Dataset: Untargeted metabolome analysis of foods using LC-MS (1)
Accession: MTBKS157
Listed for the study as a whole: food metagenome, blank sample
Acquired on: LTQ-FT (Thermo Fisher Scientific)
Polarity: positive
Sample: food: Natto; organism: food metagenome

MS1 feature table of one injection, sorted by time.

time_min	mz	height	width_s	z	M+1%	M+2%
42.17	620.816	2.0e5	11	-	-	-
42.17	920.709	2.0e5	30	-	-	-
42.17	558.314	2.0e5	15	-	-	-
42.17	854.373	1.9e5	14	-	-	-
42.17	460.364	1.9e5	14	-	-	-
42.20	421.237	3.9e5	30	2	75	-
42.20	461.280	3.3e5	13	-	-	-
42.20	336.192	3.2e5	9	-	-	-
42.20	629.331	3.1e5	27	-	-	-
42.20	421.227	2.9e5	23	2	38	-
42.20	424.949	2.6e5	8	-	-	-
42.20	557.261	2.3e5	16	1	34	-
42.22	350.207	3.1e5	11	-	-	-
42.22	686.392	1.9e5	9	1	47	-
42.24	844.494	7.2e5	33	-	-	-
42.24	574.820	5.8e5	11	2	51	-
42.24	842.420	4.4e5	36	-	-	-
42.24	622.346	2.4e5	15	-	-	-
42.26	661.357	6.6e5	14	1	40	-
42.26	804.428	3.6e5	12	2	96	-
42.26	560.330	3.3e5	14	1	33	-
42.29	801.438	5.0e5	18	1	39	-
42.29	480.235	2.5e5	11	2	46	-
42.31	479.287	4.9e5	12	-	-	-
42.31	416.276	3.1e5	14	1	25	-
42.31	843.452	2.8e5	29	1	28	-
42.31	552.451	2.8e5	8	-	-	-
42.31	814.073	2.6e5	7	3	107	-
42.31	959.466	2.4e5	9	1	58	-
42.31	526.729	2.4e5	14	2	60	-
42.33	690.558	4.6e5	13	-	-	-
42.33	732.393	4.5e5	17	2	79	-
42.33	613.838	4.2e5	10	-	-	-
42.33	789.205	3.7e5	14	-	-	-
42.33	969.545	3.6e5	26	1	50	22
42.33	958.939	3.1e5	21	1	31	-
42.33	1381.063	2.3e5	17	-	-	-
42.33	920.886	2.1e5	16	-	-	-
42.33	424.967	2.0e5	21	-	-	-
42.33	394.613	2.0e5	22	-	-	-
42.35	350.208	5.1e5	10	-	-	-
42.35	542.319	4.5e5	10	1	29	-
42.35	613.830	4.2e5	15	-	-	-
42.35	674.700	2.7e5	14	3	71	-
42.35	534.293	2.3e5	16	-	-	-
42.38	727.898	7.3e5	11	2	95	-
42.38	582.257	2.4e5	17	1	38	-
42.38	441.307	2.1e5	13	1	36	-
42.43	825.344	7.5e5	30	1	46	-
42.43	542.356	4.8e5	13	1	27	-
42.43	702.424	4.7e5	11	1	32	-
42.43	376.223	2.9e5	17	-	-	-
42.43	690.569	2.5e5	11	-	-	-
42.45	639.279	4.5e5	25	1	40	-
42.45	613.853	3.5e5	9	-	-	-
42.45	958.438	2.8e5	20	1	65	-
42.48	841.417	4.0e5	37	-	-	-
42.48	613.804	3.7e5	11	-	-	-
42.50	576.308	3.0e5	13	1	24	-
42.50	552.455	2.0e5	27	-	-	-
42.52	548.309	6.5e5	13	1	35	-
42.55	609.650	2.8e5	12	3	103	-
42.55	457.740	2.7e5	12	-	-	-
42.55	758.541	2.0e5	11	1	40	-
42.57	687.502	7.7e5	11	1	32	-
42.57	415.292	7.0e5	17	1	23	-
42.57	616.341	5.0e5	10	2	42	-
42.57	457.489	2.6e5	11	2	55	-
42.57	516.340	2.6e5	12	1	55	-
42.57	380.218	2.1e5	14	-	-	-
42.57	1000.050	1.9e5	10	2	69	-
42.59	667.035	4.6e5	10	3	80	-
42.59	690.542	3.8e5	14	-	-	-
42.59	613.815	3.7e5	14	-	-	-
42.59	755.472	3.5e5	11	1	34	-
42.59	789.186	3.2e5	14	-	-	-
42.59	709.887	2.2e5	8	-	-	-
42.59	611.414	2.1e5	13	1	43	-
42.61	603.336	2.7e5	20	-	-	-
42.64	757.220	3.5e5	14	1	31	-
42.64	887.381	3.0e5	23	-	-	-
42.64	606.351	2.3e5	11	1	28	-
42.66	983.447	6.1e5	23	2	105	-
42.66	524.345	4.7e5	13	1	26	-
42.66	820.447	3.6e5	13	1	39	-
42.66	592.802	3.5e5	11	2	64	-
42.66	613.839	2.8e5	11	-	-	-
42.66	829.433	2.5e5	16	1	34	-
42.66	587.341	2.3e5	14	1	28	-
42.66	558.351	2.0e5	30	-	-	-
42.68	658.476	3.8e5	13	1	33	-
42.68	692.461	3.7e5	11	1	30	-
42.68	1013.531	3.1e5	11	2	95	-
42.68	536.309	2.4e5	15	-	-	-
42.71	524.272	4.0e5	14	1	21	-
42.71	552.446	2.3e5	14	-	-	-
42.71	394.607	1.9e5	11	-	-	-
42.76	502.267	5.5e5	13	1	26	-
42.76	505.266	4.0e5	12	1	32	-
42.76	613.801	3.5e5	6	-	-	-
42.76	409.253	2.3e5	13	-	-	-
42.78	533.830	6.9e5	9	2	39	-
42.78	523.259	3.0e5	14	1	32	-
42.78	552.427	2.5e5	9	-	-	-
42.78	490.314	2.0e5	10	2	44	-
42.80	629.450	4.5e5	12	1	32	-
42.80	613.812	3.7e5	4	-	-	-
42.80	789.182	2.8e5	10	-	-	-
42.80	552.434	2.5e5	13	-	-	-
42.80	394.597	2.0e5	7	-	-	-
42.83	884.475	4.3e5	17	-	-	-
42.83	690.539	3.7e5	7	-	-	-
42.83	714.405	3.3e5	17	1	42	26
42.83	838.376	2.4e5	19	-	-	-
42.83	839.360	1.9e5	14	-	-	-
42.85	1046.498	7.6e5	11	1	56	20
42.85	973.538	5.4e5	20	1	51	18
42.85	613.818	3.4e5	11	-	-	-
42.85	661.320	3.3e5	16	1	36	-
42.85	552.439	2.5e5	11	-	-	-
42.85	840.420	2.4e5	16	2	91	-
42.85	678.345	2.1e5	14	1	40	-
42.85	445.302	1.9e5	26	1	28	-
42.85	490.267	1.9e5	14	1	33	-
42.88	441.308	3.6e5	17	1	22	-
42.88	683.821	2.2e5	17	2	110	-
42.90	350.208	5.2e5	14	1	19	-
42.90	672.289	4.6e5	25	1	27	-
42.90	473.298	3.7e5	16	-	-	-
42.90	578.262	2.7e5	21	1	31	-
42.92	613.838	3.6e5	18	-	-	-
42.92	690.565	3.6e5	18	-	-	-
42.92	789.215	2.9e5	17	-	-	-
42.92	552.457	2.5e5	10	-	-	-
42.92	622.346	2.2e5	25	-	-	-
42.92	424.969	2.1e5	13	-	-	-
42.92	394.617	2.0e5	29	-	-	-
42.95	602.341	4.1e5	14	1	31	-
42.95	942.533	3.8e5	27	-	-	-
42.95	677.818	2.2e5	19	2	61	-
42.97	442.234	2.2e5	13	1	39	-
42.99	408.213	5.6e5	13	1	17	-
43.02	888.963	6.9e5	10	2	103	-
43.02	720.313	5.3e5	23	2	68	-
43.02	749.373	3.6e5	16	-	-	-
43.02	1439.626	2.8e5	21	1	69	35
43.02	853.444	2.3e5	14	2	108	-
43.02	678.848	2.0e5	20	-	-	-
43.04	544.335	4.8e5	13	1	26	-
43.04	479.287	2.4e5	16	1	36	-
43.04	571.383	2.1e5	16	-	-	-
43.07	823.423	4.1e5	10	1	34	-
43.07	928.518	3.2e5	22	1	46	-
43.07	785.442	2.2e5	11	1	33	-
43.07	449.276	2.1e5	21	-	-	-
43.09	595.167	2.2e5	14	1	22	-
43.09	529.267	2.0e5	13	-	-	-
43.09	870.394	2.0e5	35	2	83	-
43.11	486.329	4.4e5	15	-	-	-
43.11	562.325	3.0e5	17	-	-	-
43.14	499.202	7.5e5	14	1	22	-
43.14	672.289	2.3e5	8	-	-	-
43.14	913.526	2.2e5	26	-	-	-
43.18	843.449	2.8e5	22	-	-	-
43.18	803.432	2.4e5	20	1	55	-
43.21	592.335	6.8e5	12	1	28	-
43.21	683.435	5.1e5	12	1	30	-
43.21	750.368	3.5e5	18	1	51	-
43.25	912.523	5.0e5	26	-	-	-
43.25	857.464	4.0e5	12	1	41	-
43.25	400.281	1.9e5	13	-	-	-
43.27	732.392	5.1e5	13	2	87	-
43.27	690.547	3.5e5	32	-	-	-
43.27	613.832	3.0e5	8	-	-	-
43.27	789.198	2.3e5	25	-	-	-
43.27	693.346	2.2e5	12	1	27	-
43.29	443.323	5.2e5	12	1	22	-
43.29	1285.611	3.7e5	15	1	74	27
43.29	613.817	3.3e5	20	-	-	-
43.29	742.473	2.5e5	11	-	-	-
43.29	552.439	2.3e5	23	-	-	-
43.29	424.954	2.1e5	20	-	-	-
43.34	675.445	4.7e5	11	1	30	-
43.34	715.535	4.6e5	11	1	38	-
43.34	863.417	4.2e5	15	1	47	-
43.34	410.208	4.0e5	33	-	-	-
43.34	690.525	3.4e5	10	-	-	-
43.34	613.807	3.1e5	11	-	-	-
43.34	552.426	2.1e5	8	-	-	-
43.34	838.375	1.9e5	14	1	62	-
43.36	447.261	5.1e5	22	-	-	-
43.38	735.503	4.7e5	14	1	47	12
43.38	570.351	3.7e5	15	1	33	-
43.38	695.414	3.2e5	12	1	43	-
43.40	498.260	3.6e5	10	1	37	-
43.40	755.472	2.6e5	10	1	42	-
43.40	582.293	1.9e5	14	-	-	-
43.43	889.543	4.6e5	11	1	47	-
43.43	949.602	4.2e5	11	1	54	-
43.43	929.632	4.1e5	17	1	46	13
